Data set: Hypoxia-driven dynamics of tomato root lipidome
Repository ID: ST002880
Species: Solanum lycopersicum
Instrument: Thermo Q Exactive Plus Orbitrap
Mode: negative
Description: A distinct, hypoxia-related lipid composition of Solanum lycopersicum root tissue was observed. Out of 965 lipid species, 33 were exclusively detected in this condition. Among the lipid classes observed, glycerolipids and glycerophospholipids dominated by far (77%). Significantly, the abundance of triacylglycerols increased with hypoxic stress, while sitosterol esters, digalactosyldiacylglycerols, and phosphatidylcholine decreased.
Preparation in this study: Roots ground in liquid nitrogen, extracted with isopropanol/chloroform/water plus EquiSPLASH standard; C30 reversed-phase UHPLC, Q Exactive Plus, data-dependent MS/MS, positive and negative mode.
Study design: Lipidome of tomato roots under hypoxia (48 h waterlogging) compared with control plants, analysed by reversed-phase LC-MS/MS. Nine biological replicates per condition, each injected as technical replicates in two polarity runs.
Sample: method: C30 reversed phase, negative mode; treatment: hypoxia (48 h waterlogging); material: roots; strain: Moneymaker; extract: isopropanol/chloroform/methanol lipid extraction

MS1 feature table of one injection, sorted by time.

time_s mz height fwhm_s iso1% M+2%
525 116.8858 9.8e4 59 - -
528 401.8809 9.4e4 62 - -
530 101.9227 1.8e5 188 - -
530 399.3480 1.4e5 13 - -
530 160.9901 1.4e5 120 - -
530 113.0241 1.1e5 10 - -
530 112.9976 6.0e4 19 - -
532 134.9206 2.6e5 38 - -
532 242.9057 1.3e5 268 - -
533 542.1647 2.1e5 13 - -
533 158.9664 1.6e5 11 - -
533 112.9802 1.5e5 41 - -
533 248.9602 1.4e5 13 - -
533 338.8578 1.1e5 97 - -
533 752.4875 6.5e4 14 45 -
535 794.4981 1.6e5 18 62 -
535 280.8984 9.3e4 14 - -
535 275.8959 6.1e4 61 - -
536 115.8793 1.7e5 14 - -
536 112.9449 1.5e5 76 - -
538 428.1872 6.8e5 14 34 -
538 333.8560 1.9e5 67 - -
538 330.8571 1.3e5 32 - -
538 543.1665 8.1e4 11 - -
538 399.1846 7.4e4 13 - -
540 593.4059 2.5e5 8 48 -
540 336.8557 2.2e5 137 19 -
540 643.1788 2.1e5 21 - -
540 158.9813 1.9e5 43 - -
540 159.0387 1.8e5 30 - -
540 115.9154 1.8e5 30 - -
540 283.2644 1.7e5 14 26 -
540 334.8548 1.6e5 96 - -
540 329.2700 1.1e5 16 20 -
540 187.8881 1.0e5 18 - -
540 332.8552 1.0e5 19 - -
540 189.8883 6.6e4 18 - -
541 619.4218 3.8e5 19 40 -
541 158.9107 1.3e5 8 - -
541 112.9460 1.1e5 5 - -
541 164.8945 5.8e4 21 - -
544 100.9245 6.0e5 13 - -
546 527.3955 4.0e5 17 42 -
546 115.9153 1.9e5 29 - -
546 158.9676 1.6e5 46 - -
546 112.9977 6.3e4 25 - -
548 112.9802 1.5e5 32 - -
548 239.0595 5.9e4 24 - -
549 683.4742 2.0e5 16 51 19
549 144.9164 8.6e4 35 - -
554 100.9245 5.0e5 10 - -
554 399.3482 1.4e5 10 24 -
554 706.4454 6.0e4 10 50 -
555 837.4830 2.6e5 6 50 -
557 335.8562 1.1e5 102 - -
559 853.4875 4.4e5 8 45 16
559 257.9085 1.3e5 30 - -
559 305.8970 5.7e4 6 - -
560 228.9055 1.3e5 67 - -
560 148.9380 1.0e5 30 - -
560 116.8871 6.1e4 13 - -
560 150.9392 5.6e4 14 - -
562 594.3782 1.1e5 10 43 -
562 343.8529 8.1e4 35 - -
565 150.0008 1.0e5 123 - -
565 201.8488 5.8e4 29 - -
567 789.4799 1.2e5 8 35 -
567 588.4305 6.9e4 13 - -
568 820.5138 1.0e5 14 38 -
568 415.8814 7.0e4 34 - -
570 608.3938 2.2e5 10 33 -
570 115.9154 1.7e5 32 - -
570 669.4587 1.6e5 16 47 -
570 332.8267 5.5e4 30 - -
571 417.8760 3.6e5 30 39 15
571 816.5404 6.8e4 14 40 -
571 213.9183 6.7e4 30 - -
573 801.4561 8.5e4 8 45 -
573 765.4721 7.7e4 14 - -
573 663.4036 7.5e4 19 52 -
575 697.4898 1.9e5 8 37 -
575 293.8699 7.9e4 29 - -
575 299.7764 6.7e4 21 - -
575 144.9175 6.1e4 8 - -
578 131.9144 3.1e5 70 - -
578 607.4221 2.1e5 13 38 -
578 112.9802 1.7e5 27 - -
578 115.8795 1.6e5 30 - -
578 341.3063 1.5e5 8 28 -
578 144.9164 1.1e5 41 - -
578 778.4669 9.8e4 16 28 -
579 176.9125 2.6e5 6 - -
579 142.9795 5.5e4 32 - -
581 100.9245 5.3e5 18 - -
583 165.0183 5.8e4 22 - -
584 159.9817 7.2e4 49 - -
586 100.9245 6.0e5 10 - -
586 805.1963 2.7e5 21 50 28
586 113.0231 2.4e5 22 - -
586 239.0595 1.4e5 22 - -
586 148.9380 1.1e5 187 - -
586 165.0400 7.8e4 25 - -
586 762.4725 7.8e4 8 - -
587 115.8783 1.8e5 32 - -
591 429.2946 2.6e5 11 29 -
592 619.4218 3.5e5 18 40 13
592 683.4745 3.1e5 16 44 -
594 101.9227 2.0e5 64 - -
594 115.9600 1.9e5 21 - -
594 159.0398 1.6e5 25 - -
594 152.0342 8.8e4 61 - -
595 796.5139 4.7e5 16 53 15
595 478.3990 8.9e4 6 - -
597 134.9206 3.0e5 72 - -
597 158.9814 1.6e5 43 - -
597 829.4878 8.8e4 21 61 -
597 157.9834 6.7e4 27 - -
599 803.1975 4.8e5 10 80 -
599 791.4957 4.8e5 10 57 13
599 115.9151 2.0e5 48 - -
599 115.8794 1.9e5 16 - -
599 115.9605 1.7e5 13 - -
599 115.9160 1.6e5 25 - -
599 112.9458 1.4e5 18 - -
599 144.9793 8.4e4 22 - -
599 159.9817 7.9e4 19 - -
600 871.1848 9.5e4 10 71 99
600 590.4468 8.3e4 11 - -
600 161.8930 7.9e4 78 - -
600 604.4624 6.6e4 13 - -
600 112.9976 5.7e4 16 - -
602 130.9278 4.6e5 8 - -
602 257.9086 1.2e5 16 - -
602 116.8864 1.0e5 16 - -
602 144.8662 9.5e4 21 - -
602 112.9895 7.6e4 165 - -
602 577.4144 7.0e4 8 - -
602 132.8728 6.1e4 14 - -
602 132.9274 6.1e4 34 - -
602 119.9334 6.1e4 35 - -
603 158.9103 1.4e5 16 - -
603 633.4372 1.2e5 11 45 -
603 144.9164 1.1e5 46 - -
605 332.8267 5.7e4 16 - -
606 477.3952 2.7e5 11 36 -
606 591.3880 6.0e4 10 - -
608 638.4406 2.8e5 14 41 -
608 112.9875 1.4e5 123 - -
610 112.9802 1.8e5 30 - -
610 109.0659 7.8e4 6 - -
610 127.0388 7.2e4 59 - -
610 407.1689 6.9e4 42 - -
611 669.4955 9.7e4 16 - -
613 839.4986 2.0e5 18 62 23
613 112.9803 1.5e5 23 - -
615 697.4899 3.9e5 16 58 11
615 437.2059 8.3e4 19 - -
616 817.4875 2.1e5 8 57 -
616 708.4618 2.0e5 16 47 -
616 597.1887 1.4e5 18 49 -
618 691.4349 3.4e5 29 50 11
618 643.1789 2.3e5 43 - -
618 728.5331 7.2e4 10 56 -
618 399.3482 6.2e4 13 - -
619 109.0664 1.5e5 13 - -
619 608.3938 9.4e4 13 29 -
621 158.9810 1.6e5 47 - -
621 159.0415 8.0e4 16 - -
624 114.9327 6.3e5 10 - -
624 100.9245 4.8e5 19 - -
624 220.8771 2.3e5 18 - -
626 135.8936 1.0e5 51 - -
626 156.8939 9.8e4 178 - -
626 622.4097 8.3e4 8 29 -
627 621.4375 5.0e5 16 38 12
627 222.8778 3.3e5 14 - -
627 136.8905 2.6e5 51 - -
627 336.8558 2.5e5 11 12 40
627 219.8783 2.3e5 18 - -
627 216.8792 2.0e5 18 - -
627 334.8548 1.9e5 50 - -
627 330.8571 1.8e5 50 - -
627 157.9000 1.7e5 50 - -
627 333.8560 1.6e5 50 - -
627 806.4983 1.5e5 18 54 -
627 224.8799 1.5e5 13 - -
627 190.8877 1.4e5 18 - -
627 218.8775 1.3e5 19 - -
627 221.8784 1.3e5 14 - -
627 242.9057 1.2e5 50 - -
627 335.8562 1.2e5 50 - -
627 188.8869 1.1e5 13 - -
627 160.8916 1.1e5 87 - -
627 332.8552 9.0e4 13 - -
627 192.8897 5.9e4 14 - -
627 186.8872 5.7e4 42 - -
629 115.9154 1.5e5 19 - -
629 184.8890 7.6e4 31 - -
629 158.8922 5.6e4 46 - -
631 545.3573 1.8e5 8 29 -
631 112.9803 1.5e5 39 - -
632 770.4984 4.7e5 14 54 -
632 307.9043 6.7e4 53 - -
634 115.8782 1.3e5 40 - -
634 574.4516 1.0e5 8 - -
634 712.4925 6.1e4 13 - -
635 591.4304 5.2e5 8 33 -
635 112.9809 1.7e5 10 - -
635 116.9231 1.3e5 32 - -
635 629.1270 9.8e4 35 - -
635 437.2059 9.4e4 21 - -
635 630.1288 6.7e4 32 - -
635 128.8954 5.8e4 10 - -
637 810.5295 2.2e5 10 35 -
637 597.1889 1.7e5 19 36 -
637 796.5134 1.3e5 24 32 -
637 644.1808 1.2e5 50 45 -
637 115.8794 1.1e5 13 - -
637 158.9103 8.5e4 13 - -
637 116.8866 5.9e4 19 - -
637 483.1959 5.5e4 10 - -
639 789.5159 1.1e5 13 44 -
639 843.5042 8.4e4 11 - -
639 592.3988 8.1e4 8 - -
639 583.1365 6.3e4 16 - -
639 144.9792 5.7e4 34 - -
639 401.3275 5.6e4 14 - -
640 100.9246 5.5e5 13 - -
640 131.9144 3.0e5 80 - -
642 210.9159 1.6e5 45 - -
642 784.5141 7.2e4 22 58 -
642 711.5058 5.9e4 16 - -
643 772.5136 3.1e5 16 49 15
643 198.8638 1.7e5 50 - -
643 144.9164 1.0e5 37 - -
643 287.9037 6.4e4 21 - -
645 199.8504 6.6e5 48 25 -
645 259.9007 6.2e5 51 - -
645 115.9150 1.8e5 26 - -
645 274.8960 1.6e5 51 - -
645 729.4715 1.5e5 10 - -
645 304.8986 1.4e5 48 - -
645 202.8568 1.0e5 40 - -
645 708.4613 7.3e4 18 - -
645 805.4871 7.2e4 10 - -
647 100.9246 5.8e5 8 - -
647 767.4873 4.4e5 8 42 13
647 130.9278 4.2e5 45 - -
647 201.8584 3.9e5 50 - -
647 842.5554 6.4e4 18 39 -
647 215.8455 5.8e4 13 - -
648 764.4877 6.3e5 14 47 15
648 816.5404 7.8e4 29 61 -
648 244.8487 7.6e4 43 - -
648 132.9275 6.0e4 29 - -
650 417.8760 3.1e5 43 - -
651 303.8986 5.0e5 48 - -
651 618.4776 3.9e5 21 36 -
651 159.8929 1.2e5 118 - -
651 197.8560 8.9e4 35 - -
651 561.4190 7.9e4 14 - -
651 293.8700 6.4e4 34 - -
653 778.5034 4.6e5 16 43 -
653 116.9686 7.6e4 31 - -
653 299.7765 6.2e4 37 - -
655 176.9124 2.2e5 6 - -
655 115.9607 1.3e5 18 - -
655 824.5451 1.3e5 14 45 -
655 159.0393 1.1e5 11 - -
655 144.9282 9.4e4 53 - -
656 682.4458 4.6e5 8 42 -
656 332.8268 7.3e4 39 - -
656 144.9800 7.2e4 32 - -
658 134.8939 5.5e5 10 - -
658 112.9804 1.7e5 19 - -
659 118.9255 4.4e5 34 - -
659 160.9345 1.4e5 50 - -
659 752.5234 1.2e5 10 53 -
659 257.9085 1.1e5 42 - -
659 113.0243 7.4e4 24 - -
659 237.0803 6.3e4 11 - -
661 115.9153 1.8e5 26 - -
661 722.4772 1.7e5 14 46 -
661 115.8788 1.4e5 24 - -
661 112.9452 1.4e5 27 - -
661 158.9087 1.1e5 42 - -
661 116.8866 6.7e4 16 - -
661 144.8663 6.6e4 16 - -
663 226.9782 3.0e5 48 - -
663 158.9685 1.4e5 18 - -
663 418.8764 1.3e5 34 - -
663 228.8535 9.9e4 35 - -
664 256.9064 3.4e5 50 - -
664 717.4719 2.6e5 11 36 -
664 158.9816 1.5e5 27 - -
664 112.9806 1.3e5 22 - -
664 116.9237 1.1e5 53 - -
664 667.4352 7.9e4 15 58 -
664 159.9818 7.2e4 56 - -
664 301.9040 5.6e4 48 - -
666 815.4990 4.3e5 16 - -
666 130.9278 4.2e5 19 - -
666 260.8991 1.8e5 50 - -
666 741.4714 1.3e5 16 - -
666 817.5033 6.4e4 15 - -
666 116.9694 6.2e4 13 - -
667 684.4612 2.3e5 16 49 -
667 841.5137 2.1e5 18 54 -
667 115.9155 1.9e5 16 - -
667 112.9803 1.8e5 21 - -
667 744.5268 1.6e5 18 51 -
667 564.4035 1.3e5 14 39 -
667 456.2188 1.3e5 11 - -
667 411.2210 1.1e5 11 - -
667 144.9165 8.8e4 15 - -
667 158.9837 7.6e4 10 - -
669 526.4478 1.7e5 10 32 -
669 115.9606 1.5e5 14 - -
669 162.8924 1.4e5 220 - -
669 794.4976 1.2e5 13 65 -
669 159.0409 1.1e5 31 - -
669 640.4258 5.9e4 11 - -
669 672.4621 5.9e4 16 - -
671 920.5956 3.8e5 18 55 21
671 819.5026 1.9e5 8 45 -
671 784.5137 9.4e4 16 46 -
671 623.4532 5.9e4 16 48 -
671 551.1989 5.9e4 29 - -
672 652.4564 6.5e5 16 40 8
672 776.5535 2.3e5 20 45 -
672 112.9460 7.8e4 10 - -
674 742.4755 6.0e4 16 - -
676 816.5027 1.8e5 19 - -
677 146.9224 3.6e5 75 - -
677 710.4771 1.7e5 42 51 18
680 100.9245 2.0e5 10 - -
682 973.4746 9.1e4 16 - -
685 974.4753 7.0e4 15 - -
685 764.5290 7.3e4 13 - -
685 240.0586 6.3e4 5 - -
686 239.0594 4.4e5 7 - -
686 313.0785 2.0e5 6 18 21
686 165.0398 1.6e5 7 - -
686 636.4251 1.4e5 9 36 -
686 223.0280 1.3e5 7 - -
687 933.5048 2.8e5 6 57 18
687 887.5141 2.0e5 14 49 18
687 112.9977 6.2e4 22 - -
690 575.4353 1.3e5 8 43 -
691 139.0025 7.5e4 176 - -
691 127.0388 6.1e4 20 - -
691 128.9583 5.7e4 116 - -
693 112.9805 1.4e5 28 - -
693 115.9146 1.3e5 17 - -
693 739.4565 1.1e5 21 76 -
693 655.4350 7.8e4 24 45 -
693 340.8595 5.8e4 11 - -
695 112.9883 1.6e5 66 - -
695 158.9815 1.5e5 7 - -
695 336.8557 1.3e5 18 - -
695 799.5330 1.3e5 10 - -
695 333.8561 8.9e4 13 - -
695 330.8570 7.2e4 13 - -
695 112.9978 7.0e4 13 - -
695 144.9291 6.9e4 8 - -
695 335.8562 6.4e4 18 - -
695 113.0245 6.3e4 38 - -
696 100.9245 4.6e5 30 - -
696 756.4824 3.5e5 10 41 -
696 199.8504 3.2e5 11 - -
696 303.8986 2.7e5 16 23 -
696 201.8584 2.1e5 16 - -
696 226.9781 1.8e5 11 - -
696 342.8551 1.5e5 18 - -
696 782.4987 1.4e5 10 35 -
696 260.8991 1.3e5 10 - -
696 334.8550 1.1e5 16 - -
696 274.8960 1.0e5 10 - -
696 228.9055 8.7e4 13 - -
696 417.8760 8.0e4 11 - -
696 200.8506 7.5e4 11 - -
696 765.4723 6.9e4 14 43 -
696 257.9085 5.9e4 13 - -
696 242.9057 5.5e4 13 - -
698 112.9801 1.9e5 15 - -
698 194.0816 1.8e5 236 - -
698 213.9102 1.6e5 19 12 -
698 115.9151 1.6e5 27 - -
698 158.9674 1.4e5 13 - -
698 629.1268 1.2e5 15 - -
698 160.9345 1.1e5 18 - -
698 341.8575 1.1e5 19 - -
698 210.9159 8.5e4 19 - -
698 407.1689 6.3e4 18 - -
698 338.8577 5.9e4 13 - -
698 158.8922 5.5e4 26 - -
699 643.1788 3.1e5 50 49 18
699 819.5008 2.7e5 10 47 -
699 765.5155 8.9e4 15 - -
701 714.5088 1.7e5 18 40 -
